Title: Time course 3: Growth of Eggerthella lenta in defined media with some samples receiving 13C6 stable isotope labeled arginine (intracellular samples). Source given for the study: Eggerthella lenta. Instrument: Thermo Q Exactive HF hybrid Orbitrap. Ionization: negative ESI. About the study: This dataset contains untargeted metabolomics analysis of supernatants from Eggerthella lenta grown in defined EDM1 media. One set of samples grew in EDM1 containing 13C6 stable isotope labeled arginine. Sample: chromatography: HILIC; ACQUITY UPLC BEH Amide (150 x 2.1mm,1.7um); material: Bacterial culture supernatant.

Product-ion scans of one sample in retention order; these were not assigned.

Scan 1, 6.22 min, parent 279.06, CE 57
# mz	relative abundance
52.89	29
61.99	999
124.98	367
159.83	32
184.03	165
267.36	36

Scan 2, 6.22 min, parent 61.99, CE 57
# mz	relative abundance
61.99	999

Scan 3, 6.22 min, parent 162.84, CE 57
# mz	relative abundance
61.99	84
66.01	20
67.16	18
70.18	19
75.30	19
82.57	19
111.12	17
162.84	999

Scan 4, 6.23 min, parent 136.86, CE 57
# mz	relative abundance
50.80	17
52.96	15
59.35	20
73.82	15
92.92	121
93.05	46
101.38	18
136.86	999

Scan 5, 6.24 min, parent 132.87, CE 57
# mz	relative abundance
132.84	11
132.87	999
132.89	22
133.07	11

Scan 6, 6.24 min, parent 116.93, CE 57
# mz	relative abundance
56.91	22
73.03	933
79.26	21
99.01	87
99.93	697
100.93	30
116.93	999
117.02	148

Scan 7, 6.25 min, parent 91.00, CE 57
# mz	relative abundance
55.86	999
56.84	975
57.31	989

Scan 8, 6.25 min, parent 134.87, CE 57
# mz	relative abundance
85.06	7
134.84	21
134.87	999
134.90	20

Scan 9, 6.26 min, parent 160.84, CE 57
# mz	relative abundance
116.93	5
160.81	15
160.84	999
160.87	11
160.89	10

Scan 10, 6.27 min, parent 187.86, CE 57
# mz	relative abundance
61.99	397
99.93	30
141.87	870
159.88	999
187.86	214

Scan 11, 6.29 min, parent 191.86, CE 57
# mz	relative abundance
61.99	358
63.99	25
90.93	27
102.95	47
103.95	29
123.95	27
143.87	38
145.86	572
146.94	28
147.04	36
147.94	49
161.88	46
163.87	999
191.86	155
192.07	105

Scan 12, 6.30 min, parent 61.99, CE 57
# mz	relative abundance
61.99	999

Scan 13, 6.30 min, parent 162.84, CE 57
# mz	relative abundance
61.99	9
162.79	7
162.84	999
162.87	16

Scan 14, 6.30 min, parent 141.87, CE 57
# mz	relative abundance
111.37	72
141.87	999
142.05	134

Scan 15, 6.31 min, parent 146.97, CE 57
# mz	relative abundance
61.99	999
87.93	92
102.95	151
103.92	43
123.95	176

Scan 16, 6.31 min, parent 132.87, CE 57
# mz	relative abundance
103.97	7
132.84	15
132.87	999
132.89	22

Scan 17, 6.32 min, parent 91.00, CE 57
# mz	relative abundance
51.16	999
57.83	850
86.03	900

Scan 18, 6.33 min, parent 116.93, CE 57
# mz	relative abundance
73.03	999
87.12	20
99.01	95
99.93	630
116.93	969
117.02	183

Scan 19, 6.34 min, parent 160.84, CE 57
# mz	relative abundance
116.93	6
160.80	15
160.84	999
160.87	8
160.87	13

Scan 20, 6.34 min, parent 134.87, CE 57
# mz	relative abundance
76.92	5
134.84	12
134.87	999
134.89	7

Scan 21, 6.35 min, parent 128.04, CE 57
# mz	relative abundance
82.03	42
128.04	999

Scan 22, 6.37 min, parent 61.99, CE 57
# mz	relative abundance
61.99	999

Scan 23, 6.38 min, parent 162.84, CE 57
# mz	relative abundance
162.81	17
162.84	999
162.88	15

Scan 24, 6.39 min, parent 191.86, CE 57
# mz	relative abundance
61.99	335
102.95	28
103.95	23
123.95	23
143.87	24
145.86	595
147.05	33
147.94	32
161.88	23
163.87	999
191.86	164
192.07	88

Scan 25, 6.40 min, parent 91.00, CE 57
# mz	relative abundance
50.51	901
52.14	861
91.03	999

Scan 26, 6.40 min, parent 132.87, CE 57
# mz	relative abundance
63.01	5
107.04	6
132.84	19
132.87	999
132.90	17
133.07	8

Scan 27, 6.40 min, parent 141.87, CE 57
# mz	relative abundance
61.73	57
76.74	57
83.20	57
85.07	51
88.93	54
101.24	54
108.35	53
141.87	999
142.05	185

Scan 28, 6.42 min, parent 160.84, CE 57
# mz	relative abundance
160.80	15
160.84	999
160.87	5
160.87	18

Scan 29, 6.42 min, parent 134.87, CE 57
# mz	relative abundance
134.05	7
134.83	15
134.87	999
134.89	18
134.90	5

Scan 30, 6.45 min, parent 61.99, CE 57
# mz	relative abundance
61.99	999

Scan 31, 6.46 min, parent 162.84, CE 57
# mz	relative abundance
61.99	9
162.81	16
162.84	999
162.88	16

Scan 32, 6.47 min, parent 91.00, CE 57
# mz	relative abundance
53.98	531
56.60	587
73.01	486
84.53	510
91.03	999

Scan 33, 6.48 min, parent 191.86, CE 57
# mz	relative abundance
61.99	394
102.95	35
103.95	28
143.87	21
145.86	599
147.04	24
147.94	29
161.88	30
163.87	999
191.86	160
192.07	101

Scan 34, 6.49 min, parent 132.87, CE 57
# mz	relative abundance
132.84	16
132.87	999
132.89	19
132.90	9

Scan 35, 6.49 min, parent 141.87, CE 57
# mz	relative abundance
55.29	58
56.26	56
60.16	69
70.50	74
111.39	58
121.55	60
127.90	53
141.87	999
142.05	156

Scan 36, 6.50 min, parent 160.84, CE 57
# mz	relative abundance
160.80	13
160.84	999
160.88	19
160.89	6

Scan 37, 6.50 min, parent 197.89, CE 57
# mz	relative abundance
51.93	42
61.99	999
64.40	35
69.00	45
75.97	36
85.87	39
103.92	191
103.98	111
112.99	55
122.89	50
141.91	523
149.23	49
153.90	549
162.84	51
174.86	43
197.81	93

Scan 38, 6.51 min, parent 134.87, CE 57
# mz	relative abundance
134.83	12
134.87	999
134.89	21

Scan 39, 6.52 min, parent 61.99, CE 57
# mz	relative abundance
61.99	999

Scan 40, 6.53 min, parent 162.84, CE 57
# mz	relative abundance
104.90	5
162.80	11
162.84	999
162.87	16
162.89	6

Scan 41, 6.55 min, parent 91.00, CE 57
# mz	relative abundance
57.95	818
78.26	855
79.64	790
80.86	824
87.91	999
91.03	976

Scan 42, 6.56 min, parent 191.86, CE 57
# mz	relative abundance
61.99	338
102.95	25
103.95	37
145.86	581
147.04	24
161.88	35
163.87	999
191.86	161
192.07	66

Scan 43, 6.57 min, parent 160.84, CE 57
# mz	relative abundance
160.80	14
160.84	999
160.87	21
160.89	9

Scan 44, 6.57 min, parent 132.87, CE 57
# mz	relative abundance
132.84	14
132.87	999
132.89	19
132.90	6

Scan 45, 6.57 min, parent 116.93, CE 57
# mz	relative abundance
73.03	687
99.01	61
99.91	18
99.93	736
100.93	26
116.90	17
116.93	999
116.95	18
117.02	133

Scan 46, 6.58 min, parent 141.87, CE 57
# mz	relative abundance
54.27	70
81.62	68
117.29	64
141.87	999
142.05	165

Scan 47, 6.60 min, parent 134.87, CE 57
# mz	relative abundance
96.03	6
99.93	17
134.84	9
134.87	999
134.89	69

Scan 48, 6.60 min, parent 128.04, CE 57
# mz	relative abundance
66.45	35
127.87	50
128.04	999

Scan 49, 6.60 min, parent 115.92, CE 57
# mz	relative abundance
70.03	75
72.05	394
73.03	358
88.04	45
89.01	84
98.02	512
99.01	126
99.93	999
103.08	31
114.14	37
115.92	124
116.03	85
116.04	242
116.07	125

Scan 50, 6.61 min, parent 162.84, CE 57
# mz	relative abundance
116.93	9
162.80	14
162.84	999
162.87	17
162.89	7

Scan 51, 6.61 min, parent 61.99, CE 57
# mz	relative abundance
61.99	999
